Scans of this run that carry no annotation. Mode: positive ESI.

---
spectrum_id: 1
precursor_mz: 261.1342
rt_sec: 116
masses: [113.131,114.059,123.110,132.100,179.871,193.014,207.176,233.060,243.230,261.132]
heights: [28,27,29,24,22,31,22,22,24,100]

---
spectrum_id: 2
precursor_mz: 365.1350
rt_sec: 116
masses: [160.990,169.080,176.078,178.944,194.938,217.071,259.088,303.150,354.152,365.131]
heights: [64,63,53,55,55,54,48,54,49,100]

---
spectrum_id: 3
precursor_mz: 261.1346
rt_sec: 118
masses: [86.097,131.870,132.101,132.116,141.109,161.099,197.045,197.126,242.135,261.133]
heights: [28,18,16,20,18,25,18,17,18,100]

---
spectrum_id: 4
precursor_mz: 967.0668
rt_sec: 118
masses: [320.845,395.059,565.048,665.449,702.693,735.258,790.003,922.001,922.993,923.046]
heights: [35,35,45,34,35,43,39,100,50,57]

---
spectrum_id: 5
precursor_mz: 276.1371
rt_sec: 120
masses: [151.098,159.009,162.046,163.068,193.996,204.941,221.034,229.076,235.050,259.062]
heights: [85,78,93,92,69,100,73,89,99,99]

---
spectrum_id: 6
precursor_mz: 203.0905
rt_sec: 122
masses: [110.063,111.046,123.038,139.065,160.068,162.008,179.125,180.031,201.044,201.117]
heights: [79,100,71,82,88,84,79,80,63,83]

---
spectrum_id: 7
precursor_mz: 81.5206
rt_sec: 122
masses: [79.018,79.747]
heights: [100,4]

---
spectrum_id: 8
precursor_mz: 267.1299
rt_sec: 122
masses: [153.077,173.100,205.084,218.129,222.161,239.064,249.098,249.185,263.978,267.128]
heights: [80,100,100,94,97,80,86,98,83,91]

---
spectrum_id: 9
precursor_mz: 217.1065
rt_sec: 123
masses: [81.047,98.985,144.087,153.099,155.068,161.187,172.084,183.103,183.957,201.067]
heights: [66,57,64,57,55,97,61,100,71,66]

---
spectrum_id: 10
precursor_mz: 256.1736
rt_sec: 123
masses: [80.018,89.063,103.073,121.105,129.054,167.142,209.115,239.145,240.193,252.072]
heights: [32,30,33,30,32,30,41,100,35,33]

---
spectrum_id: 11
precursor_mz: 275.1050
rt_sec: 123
masses: [99.054,107.077,116.033,162.036,191.091,195.111,205.087,230.152,258.128,275.108]
heights: [43,50,59,55,47,50,55,49,49,100]

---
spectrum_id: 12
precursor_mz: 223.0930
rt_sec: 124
masses: [95.086,99.116,119.051,148.144,159.002,160.061,165.046,182.979,198.132,223.091]
heights: [41,45,47,42,44,45,44,38,58,100]

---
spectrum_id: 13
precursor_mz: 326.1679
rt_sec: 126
masses: [96.066,109.065,138.098,177.118,249.145,258.986,280.160,283.170,285.278,326.171]
heights: [36,48,70,40,42,39,100,44,43,92]

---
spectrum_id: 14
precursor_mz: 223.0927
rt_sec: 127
masses: [86.886,99.042,100.082,130.043,148.055,177.987,183.876,189.123,199.994,223.090]
heights: [41,43,52,62,41,57,45,51,42,100]

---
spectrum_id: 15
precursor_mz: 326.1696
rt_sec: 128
masses: [95.085,110.064,114.091,125.095,153.124,166.064,191.083,280.168,283.766,326.171]
heights: [23,35,24,21,31,22,22,86,26,100]

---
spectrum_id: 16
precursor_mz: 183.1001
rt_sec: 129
masses: [93.068,95.087,97.970,113.962,123.083,125.057,141.960,159.968,172.058,183.099]
heights: [35,66,70,40,36,42,67,79,44,100]

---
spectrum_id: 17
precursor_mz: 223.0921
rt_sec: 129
masses: [116.004,121.096,174.108,176.068,194.076,199.082,211.054,211.149,211.265,223.091]
heights: [31,30,33,30,33,32,32,29,32,100]

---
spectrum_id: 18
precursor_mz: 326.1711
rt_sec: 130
masses: [152.092,156.074,198.967,199.057,217.077,219.161,219.868,280.163,306.044,324.190]
heights: [32,23,24,23,22,23,23,100,28,26]

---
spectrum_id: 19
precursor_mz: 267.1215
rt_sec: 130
masses: [146.102,151.101,160.064,171.097,175.064,189.148,215.055,220.089,249.145,251.245]
heights: [61,65,89,60,79,63,89,68,100,80]

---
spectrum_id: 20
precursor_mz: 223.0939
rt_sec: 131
masses: [91.056,95.046,119.049,125.064,135.073,159.973,201.002,207.097,210.133,223.094]
heights: [14,18,15,14,14,16,13,13,13,100]

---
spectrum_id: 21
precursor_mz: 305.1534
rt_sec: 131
masses: [162.809,177.069,196.098,209.077,209.155,245.131,250.134,280.814,289.109,305.156]
heights: [21,19,24,21,20,18,17,21,21,100]

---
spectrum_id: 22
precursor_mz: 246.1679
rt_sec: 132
masses: [86.096,99.080,102.054,132.026,171.061,177.016,184.113,211.148,215.075,246.166]
heights: [15,15,19,19,16,15,17,16,16,100]

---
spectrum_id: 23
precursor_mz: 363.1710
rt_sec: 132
masses: [115.076,167.067,168.070,175.093,185.134,231.109,233.075,303.142,305.149,314.109]
heights: [31,35,34,40,32,33,32,100,35,33]

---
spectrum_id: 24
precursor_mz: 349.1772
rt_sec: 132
masses: [100.076,141.088,143.112,153.089,155.071,209.077,212.112,232.150,241.125,287.118]
heights: [75,100,72,76,86,92,83,82,81,78]

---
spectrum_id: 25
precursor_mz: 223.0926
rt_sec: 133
masses: [97.101,111.054,158.971,166.970,178.814,181.069,203.141,210.136,211.062,223.091]
heights: [13,17,12,16,15,16,13,15,14,100]

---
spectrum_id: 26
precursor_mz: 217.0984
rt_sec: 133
masses: [95.063,111.048,144.082,145.085,153.055,182.128,183.102,183.973,184.094,201.107]
heights: [52,43,100,73,43,50,65,52,47,70]

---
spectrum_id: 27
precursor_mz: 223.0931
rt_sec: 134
masses: [106.042,163.069,171.066,177.108,193.069,205.024,215.072,215.101,217.033,223.093]
heights: [9,11,10,9,10,9,13,11,10,100]

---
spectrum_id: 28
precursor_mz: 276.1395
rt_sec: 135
masses: [116.036,136.078,140.107,162.041,202.081,205.098,210.073,216.070,219.043,276.138]
heights: [35,33,33,51,53,50,33,36,34,100]

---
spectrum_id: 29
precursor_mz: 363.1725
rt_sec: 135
masses: [121.028,163.068,164.087,171.084,217.033,241.155,258.100,303.140,311.128,363.167]
heights: [23,24,25,32,23,27,27,100,23,35]

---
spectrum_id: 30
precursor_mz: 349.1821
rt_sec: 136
masses: [107.050,116.068,129.104,143.095,149.063,185.080,202.111,237.778,277.188,349.183]
heights: [16,15,13,14,15,20,14,14,16,100]

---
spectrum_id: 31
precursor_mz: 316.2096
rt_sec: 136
masses: [98.914,102.084,113.847,149.068,167.083,174.993,273.161,287.239,299.149,316.213]
heights: [22,26,26,44,23,27,26,24,36,100]

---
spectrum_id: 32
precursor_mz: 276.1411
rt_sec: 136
masses: [97.097,116.033,154.099,161.066,162.036,171.081,183.106,202.018,202.086,276.139]
heights: [52,54,61,62,100,56,52,56,68,63]

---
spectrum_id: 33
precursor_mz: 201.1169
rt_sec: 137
masses: [79.907,90.961,97.099,134.015,140.108,157.135,158.120,183.101,184.105,188.070]
heights: [31,33,32,33,34,32,53,100,43,31]

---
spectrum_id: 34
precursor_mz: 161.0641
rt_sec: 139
masses: [114.085,115.077,120.978,125.062,126.039,127.028,142.022,143.070,159.054,161.064]
heights: [28,31,28,28,30,32,29,65,28,100]

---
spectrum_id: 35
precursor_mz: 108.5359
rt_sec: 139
masses: [87.004,88.261,89.047,89.505,89.750,98.012,98.512,98.537]
heights: [53,17,15,49,17,44,100,8]

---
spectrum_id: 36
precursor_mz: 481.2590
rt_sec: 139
masses: [221.084,263.094,281.097,281.145,294.048,295.970,311.098,361.073,404.147,481.263]
heights: [37,35,43,54,36,37,43,39,37,100]

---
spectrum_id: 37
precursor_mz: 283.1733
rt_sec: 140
masses: [89.061,133.085,177.111,195.141,223.089,223.140,239.142,246.101,263.181,283.172]
heights: [87,43,40,31,20,14,16,17,16,100]

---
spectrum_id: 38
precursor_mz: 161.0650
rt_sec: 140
masses: [97.969,114.135,115.077,116.002,126.046,129.029,130.043,143.068,150.047,161.064]
heights: [19,17,11,12,13,13,13,36,12,100]

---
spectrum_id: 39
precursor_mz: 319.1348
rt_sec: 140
masses: [88.074,143.066,173.128,178.060,188.068,205.106,209.074,234.092,273.783,319.135]
heights: [11,12,11,12,19,13,11,12,11,100]

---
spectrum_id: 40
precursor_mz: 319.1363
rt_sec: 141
masses: [159.110,200.169,201.202,204.833,253.114,261.131,281.103,298.015,299.279,319.134]
heights: [13,12,13,12,12,31,19,14,12,100]

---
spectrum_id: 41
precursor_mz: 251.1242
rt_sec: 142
masses: [86.096,113.057,127.146,208.055,215.084,216.939,221.087,231.064,244.140,251.126]
heights: [24,22,21,26,22,25,20,30,22,100]

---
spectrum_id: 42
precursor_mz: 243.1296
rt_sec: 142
masses: [84.962,86.099,102.094,112.085,121.079,132.103,171.074,189.077,222.087,224.098]
heights: [37,100,47,31,35,32,31,30,31,38]

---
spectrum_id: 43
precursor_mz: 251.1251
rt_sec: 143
masses: [86.098,105.068,126.046,132.126,152.075,179.112,217.100,219.053,219.156,251.125]
heights: [23,20,19,21,21,22,24,18,22,100]

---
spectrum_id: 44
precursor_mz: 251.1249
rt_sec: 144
masses: [86.093,97.027,153.097,198.160,205.084,205.119,217.098,218.074,247.053,251.128]
heights: [11,10,10,11,13,17,11,13,12,100]

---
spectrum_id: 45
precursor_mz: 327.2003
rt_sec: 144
masses: [89.059,133.084,135.090,185.080,249.183,266.104,267.126,267.179,280.164,295.163]
heights: [72,84,57,65,56,59,58,85,100,64]

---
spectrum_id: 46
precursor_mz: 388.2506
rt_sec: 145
masses: [177.110,179.141,207.135,221.135,237.095,243.104,266.945,371.227,373.296,388.256]
heights: [38,37,90,42,32,32,33,100,35,43]

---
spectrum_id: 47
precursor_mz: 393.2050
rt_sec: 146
masses: [134.045,149.020,167.077,189.118,195.110,209.074,213.110,269.089,391.187,393.209]
heights: [7,8,7,8,8,8,11,8,12,100]

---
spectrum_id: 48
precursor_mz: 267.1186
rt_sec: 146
masses: [82.951,115.072,177.093,179.034,209.114,209.152,234.150,249.113,250.113,267.115]
heights: [60,60,47,53,70,64,47,99,45,100]

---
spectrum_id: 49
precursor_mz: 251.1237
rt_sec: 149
masses: [132.039,142.077,144.055,163.109,180.073,201.089,204.052,233.032,239.107,251.125]
heights: [10,11,11,10,12,11,12,13,12,100]

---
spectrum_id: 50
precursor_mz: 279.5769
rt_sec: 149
masses: [79.053,87.043,120.083,130.983,136.043,163.025,180.073,204.087,218.080,243.116]
heights: [36,47,100,32,31,39,30,41,32,32]

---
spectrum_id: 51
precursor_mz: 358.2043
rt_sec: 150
masses: [99.050,103.047,133.083,135.053,145.164,164.085,209.100,263.136,322.132,341.179]
heights: [61,65,100,56,58,61,57,58,67,99]

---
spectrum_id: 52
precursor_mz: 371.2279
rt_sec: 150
masses: [99.048,133.085,167.070,177.115,221.136,257.201,327.190,336.150,352.113,371.230]
heights: [45,43,50,72,46,47,45,40,40,100]

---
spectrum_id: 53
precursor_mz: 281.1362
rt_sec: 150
masses: [121.083,123.086,171.009,179.016,197.062,207.144,251.086,260.091,273.066,281.140]
heights: [40,39,37,41,38,36,37,37,39,100]

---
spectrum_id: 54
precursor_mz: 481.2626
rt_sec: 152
masses: [137.063,150.074,194.054,195.061,205.081,236.067,251.126,338.113,369.049,481.267]
heights: [29,34,30,32,36,29,29,30,34,100]

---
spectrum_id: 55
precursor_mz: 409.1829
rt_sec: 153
masses: [93.068,136.057,185.142,196.100,209.077,250.078,353.154,403.224,407.185,409.180]
heights: [25,26,22,29,25,22,22,22,57,100]

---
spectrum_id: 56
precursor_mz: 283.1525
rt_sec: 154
masses: [110.074,125.093,135.076,174.812,199.113,202.106,216.960,238.103,251.091,265.144]
heights: [37,37,35,40,53,41,36,41,38,100]

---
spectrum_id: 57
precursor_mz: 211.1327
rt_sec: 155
masses: [123.086,127.046,137.082,139.114,147.034,149.119,154.119,183.146,188.051,205.135]
heights: [61,52,50,48,50,50,48,45,52,100]

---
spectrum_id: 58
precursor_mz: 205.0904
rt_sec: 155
masses: [95.086,107.050,123.078,159.103,161.060,169.084,183.076,187.093,203.065,205.089]
heights: [17,15,15,25,15,17,23,26,15,100]

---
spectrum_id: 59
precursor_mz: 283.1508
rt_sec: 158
masses: [128.020,158.123,172.057,190.938,207.101,210.930,225.060,251.082,265.138,283.149]
heights: [14,15,15,15,15,18,16,20,33,100]

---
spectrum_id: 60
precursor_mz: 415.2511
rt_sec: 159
masses: [89.058,133.113,170.079,177.113,202.104,256.112,285.144,324.950,413.197,415.253]
heights: [51,31,27,100,43,31,31,29,28,100]

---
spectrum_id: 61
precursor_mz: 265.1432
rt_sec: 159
masses: [95.050,163.114,174.066,183.115,193.082,213.115,231.120,247.133,249.110,261.092]
heights: [51,100,57,56,93,70,87,51,60,47]

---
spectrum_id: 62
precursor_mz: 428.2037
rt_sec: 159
masses: [110.070,133.082,184.075,233.123,247.128,265.139,298.091,338.102,395.389,428.201]
heights: [29,27,100,26,28,32,29,28,27,32]

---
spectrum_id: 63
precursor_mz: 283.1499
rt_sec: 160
masses: [107.048,115.085,125.144,133.089,168.068,195.138,249.109,265.137,281.132,283.149]
heights: [19,19,20,19,22,20,21,24,20,100]

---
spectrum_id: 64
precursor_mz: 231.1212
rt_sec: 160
masses: [103.040,111.039,129.045,157.087,175.099,209.083,213.112,214.140,215.141,231.120]
heights: [37,36,39,56,39,36,47,66,37,100]

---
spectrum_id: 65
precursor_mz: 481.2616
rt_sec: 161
masses: [86.098,144.839,168.115,265.103,277.135,281.127,382.719,431.122,461.222,481.261]
heights: [12,9,9,8,10,12,8,8,12,100]

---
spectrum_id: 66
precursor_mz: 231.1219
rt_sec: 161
masses: [95.083,111.081,125.096,155.110,156.028,171.095,189.115,195.098,196.136,200.093]
heights: [100,59,72,63,66,59,66,58,68,68]

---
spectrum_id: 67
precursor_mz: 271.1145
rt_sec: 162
masses: [108.095,141.055,151.074,151.117,157.082,166.090,207.133,249.120,257.067,271.117]
heights: [45,32,32,45,37,31,33,36,34,100]

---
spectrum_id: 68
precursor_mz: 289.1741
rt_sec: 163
masses: [128.067,174.076,174.101,196.106,202.106,227.141,245.011,249.064,254.140,271.114]
heights: [50,100,53,50,48,50,46,46,50,52]

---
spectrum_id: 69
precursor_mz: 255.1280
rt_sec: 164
masses: [111.044,117.051,119.083,174.069,178.134,181.087,193.766,195.097,211.083,249.062]
heights: [66,73,66,65,66,78,71,100,62,84]

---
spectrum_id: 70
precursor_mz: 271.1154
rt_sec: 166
masses: [95.054,99.084,99.879,229.068,229.248,231.049,249.061,253.111,255.123,271.116]
heights: [10,9,9,9,9,9,14,10,9,100]

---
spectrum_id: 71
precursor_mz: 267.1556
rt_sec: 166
masses: [111.076,159.082,187.077,191.171,213.113,231.126,232.123,249.112,250.111,267.154]
heights: [27,21,38,20,29,23,23,50,21,100]

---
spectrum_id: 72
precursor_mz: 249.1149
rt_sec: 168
masses: [99.046,107.052,129.093,157.052,158.048,161.064,173.129,198.065,205.084,249.115]
heights: [13,15,11,14,12,12,11,16,16,100]

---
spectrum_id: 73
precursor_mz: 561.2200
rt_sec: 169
masses: [133.085,161.059,181.047,231.048,249.068,355.178,367.077,369.118,387.129,388.130]
heights: [30,29,28,43,38,34,29,28,100,32]

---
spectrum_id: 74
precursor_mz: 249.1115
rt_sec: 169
masses: [105.072,118.083,159.071,163.147,187.076,214.114,227.101,228.073,231.003,249.108]
heights: [21,22,25,22,22,25,27,24,24,100]

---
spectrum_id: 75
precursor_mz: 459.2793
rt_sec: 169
masses: [89.059,133.086,177.113,221.139,225.106,257.129,259.127,309.196,324.660,367.077]
heights: [95,100,56,36,36,68,37,29,32,28]

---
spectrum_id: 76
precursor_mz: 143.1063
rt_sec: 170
masses: [83.087,84.959,97.104,101.101,106.069,107.087,125.097,126.095,130.059,143.102]
heights: [40,26,47,26,23,29,100,24,28,88]

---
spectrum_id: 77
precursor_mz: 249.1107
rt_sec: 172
masses: [109.064,123.086,165.066,187.073,204.111,206.118,217.082,228.102,230.167,249.114]
heights: [36,30,23,28,23,23,35,29,22,100]

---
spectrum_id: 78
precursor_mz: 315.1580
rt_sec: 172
masses: [84.876,120.079,149.057,150.059,151.042,159.081,184.032,211.071,217.085,279.138]
heights: [30,44,100,39,63,39,32,66,31,62]

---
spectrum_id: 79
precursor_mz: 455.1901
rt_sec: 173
masses: [227.125,228.127,239.088,240.089,251.072,318.119,319.205,373.714,453.243,455.196]
heights: [8,7,100,12,6,7,7,6,8,12]

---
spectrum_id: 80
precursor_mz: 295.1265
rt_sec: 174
masses: [121.039,143.095,171.110,174.132,192.073,219.011,259.106,277.112,279.130,295.131]
heights: [67,42,49,45,53,41,42,100,93,85]

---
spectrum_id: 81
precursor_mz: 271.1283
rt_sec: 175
masses: [109.100,121.035,165.125,181.040,188.072,193.125,193.143,200.101,249.108,264.096]
heights: [53,47,48,48,49,61,52,47,100,61]

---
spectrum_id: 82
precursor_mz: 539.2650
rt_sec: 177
masses: [181.047,219.098,223.093,247.937,446.189,481.266,498.476,509.988,516.517,539.260]
heights: [59,46,40,40,42,43,70,70,43,100]

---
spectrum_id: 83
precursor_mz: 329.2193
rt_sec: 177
masses: [129.075,146.078,175.116,176.092,197.073,245.120,276.153,315.135,327.178,329.217]
heights: [22,23,23,19,21,19,19,22,20,100]

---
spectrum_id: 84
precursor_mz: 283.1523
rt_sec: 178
masses: [94.014,157.080,163.081,181.047,207.139,241.131,255.108,255.254,265.142,279.051]
heights: [47,48,50,100,50,55,49,63,57,52]

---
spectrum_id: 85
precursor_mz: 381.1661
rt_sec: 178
masses: [165.057,205.087,232.147,260.107,265.162,345.145,363.158,365.153,379.161,379.190]
heights: [16,20,21,17,18,39,100,19,19,21]

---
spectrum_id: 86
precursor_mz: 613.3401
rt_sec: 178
masses: [181.056,207.019,295.150,296.086,309.021,348.107,378.132,387.148,516.174,613.345]
heights: [16,18,17,17,18,17,18,17,18,100]

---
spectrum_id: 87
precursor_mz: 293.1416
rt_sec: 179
masses: [89.059,95.090,202.021,221.087,222.064,249.123,271.133,274.214,291.184,293.142]
heights: [24,10,10,11,11,15,14,12,10,100]

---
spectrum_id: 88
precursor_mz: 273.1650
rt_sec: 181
masses: [85.038,133.103,158.053,175.078,185.026,198.110,231.097,240.964,262.054,273.169]
heights: [9,9,11,8,9,9,10,9,10,100]

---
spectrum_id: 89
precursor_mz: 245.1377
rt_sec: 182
masses: [109.104,125.094,144.002,151.072,164.164,189.111,215.099,227.056,227.158,245.141]
heights: [27,48,26,26,29,56,27,26,41,100]

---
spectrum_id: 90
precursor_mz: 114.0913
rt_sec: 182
masses: [102.008,114.091]
heights: [10,100]

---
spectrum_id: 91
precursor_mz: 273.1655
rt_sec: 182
masses: [85.037,92.909,143.066,151.040,179.114,204.057,228.124,245.051,256.166,273.165]
heights: [24,18,22,20,23,19,21,19,24,100]

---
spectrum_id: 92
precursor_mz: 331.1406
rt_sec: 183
masses: [85.103,111.045,129.052,149.061,193.045,229.158,249.082,297.127,310.092,331.145]
heights: [55,54,69,60,54,54,54,61,100,75]

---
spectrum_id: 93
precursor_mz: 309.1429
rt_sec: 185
masses: [99.081,107.091,121.037,139.049,169.121,181.049,188.100,275.206,291.129,309.144]
heights: [9,4,4,7,6,4,4,5,15,100]

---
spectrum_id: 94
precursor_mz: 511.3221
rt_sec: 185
masses: [117.079,131.047,181.053,233.137,247.275,267.155,268.161,311.191,343.110,509.246]
heights: [10,9,19,10,11,100,31,9,9,20]

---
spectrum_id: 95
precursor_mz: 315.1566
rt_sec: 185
masses: [99.046,133.093,149.056,170.115,177.095,203.076,207.122,263.136,279.137,313.173]
heights: [36,36,100,37,37,39,36,39,43,43]

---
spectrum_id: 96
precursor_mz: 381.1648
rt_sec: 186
masses: [87.049,272.157,328.127,345.146,346.158,359.185,363.148,364.165,379.180,381.170]
heights: [19,19,18,96,21,20,83,35,24,100]

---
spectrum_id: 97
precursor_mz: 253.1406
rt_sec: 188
masses: [113.061,135.075,161.053,189.123,207.103,218.121,219.207,235.126,237.156,253.140]
heights: [13,12,14,13,19,14,14,13,13,100]

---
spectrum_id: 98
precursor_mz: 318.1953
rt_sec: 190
masses: [89.057,102.068,177.108,196.106,199.104,227.133,235.100,267.159,283.159,301.161]
heights: [100,66,62,62,61,74,62,74,88,95]

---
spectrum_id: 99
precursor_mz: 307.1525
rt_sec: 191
masses: [84.045,84.962,153.058,154.061,189.003,194.916,276.140,289.153,289.799,307.152]
heights: [15,14,12,23,14,15,14,14,12,100]

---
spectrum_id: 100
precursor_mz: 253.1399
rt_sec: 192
masses: [87.045,153.060,180.017,191.067,193.050,219.105,229.097,235.131,244.097,253.139]
heights: [9,8,8,8,9,8,8,8,9,100]

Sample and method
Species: Homo sapiens
Mass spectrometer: maXis
Method: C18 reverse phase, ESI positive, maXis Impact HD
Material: skin swab, palm
Extract: ethanol-water (1:1)
Clinical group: healthy
Data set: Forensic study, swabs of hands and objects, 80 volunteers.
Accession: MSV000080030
